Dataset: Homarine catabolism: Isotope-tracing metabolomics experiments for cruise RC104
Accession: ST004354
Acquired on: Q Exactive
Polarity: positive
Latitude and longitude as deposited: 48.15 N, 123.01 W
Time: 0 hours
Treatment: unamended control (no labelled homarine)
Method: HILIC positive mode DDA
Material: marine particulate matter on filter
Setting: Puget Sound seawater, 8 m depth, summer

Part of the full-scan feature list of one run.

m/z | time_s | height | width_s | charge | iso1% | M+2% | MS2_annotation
371.2173 | 143 | 1.3e5 | 6 | - | - | - |
138.0912 | 143 | 1.2e5 | 20 | - | - | - |
290.2070 | 143 | 1.1e5 | 6 | - | - | - |
96.0812 | 143 | 1.1e5 | 28 | - | - | - | C6H10N+
289.2118 | 143 | 8.6e4 | 6 | - | - | - |
228.1722 | 143 | 8.4e4 | 13 | - | - | - |
358.2066 | 143 | 7.9e4 | 7 | - | - | - |
389.3116 | 143 | 7.8e4 | 8 | - | - | - |
354.2383 | 143 | 7.7e4 | 18 | - | - | - |
310.2121 | 143 | 7.0e4 | 10 | - | - | - |
233.1858 | 143 | 6.8e4 | 4 | - | - | - |
299.1597 | 143 | 6.5e4 | 4 | - | - | - |
426.1965 | 143 | 6.4e4 | 4 | - | - | - |
174.1123 | 143 | 6.3e4 | 22 | - | - | - |
370.1703 | 143 | 6.0e4 | 6 | - | - | - |
256.1652 | 143 | 5.7e4 | 7 | - | - | - |
317.2544 | 143 | 5.7e4 | 7 | - | - | - |
347.2172 | 143 | 5.7e4 | 7 | - | - | - |
237.1232 | 143 | 5.4e4 | 7 | - | - | - |
343.2223 | 143 | 5.4e4 | 7 | - | - | - |
501.3642 | 143 | 5.4e4 | 6 | - | - | - |
196.1542 | 143 | 5.3e4 | 6 | - | - | - |
124.0757 | 143 | 4.9e4 | 22 | - | - | - |
401.3116 | 143 | 4.9e4 | 8 | - | - | - |
245.1857 | 143 | 4.9e4 | 8 | - | - | - |
362.2533 | 143 | 4.8e4 | 4 | - | - | - |
218.1862 | 143 | 4.7e4 | 4 | - | - | - |
231.1700 | 144 | 2.6e6 | 6 | 1 | 12 | - | C11H23N2O3+
211.1439 | 144 | 2.4e6 | 4 | - | - | - | C11H19N2O2+
485.3329 | 144 | 1.4e6 | 4 | 1 | 24 | - | C24H45N4O6+
371.2649 | 144 | 9.1e5 | 6 | 1 | 19 | - |
173.1284 | 144 | 8.9e5 | 4 | 1 | 8 | - |
325.2118 | 144 | 7.5e5 | 4 | 1 | 16 | - | C17H29N2O4+
151.0964 | 144 | 5.9e5 | 7 | 1 | 5 | - |
194.1175 | 144 | 5.8e5 | 6 | - | - | - |
345.2380 | 144 | 5.6e5 | 4 | 1 | 19 | - |
239.1387 | 144 | 4.8e5 | 6 | 1 | 12 | - | C12H19N2O3+
287.1961 | 144 | 4.5e5 | 4 | - | - | - | C14H27N2O4+
227.1388 | 144 | 4.0e5 | 6 | 1 | 11 | - |
241.1544 | 144 | 3.2e5 | 10 | 1 | 17 | - |
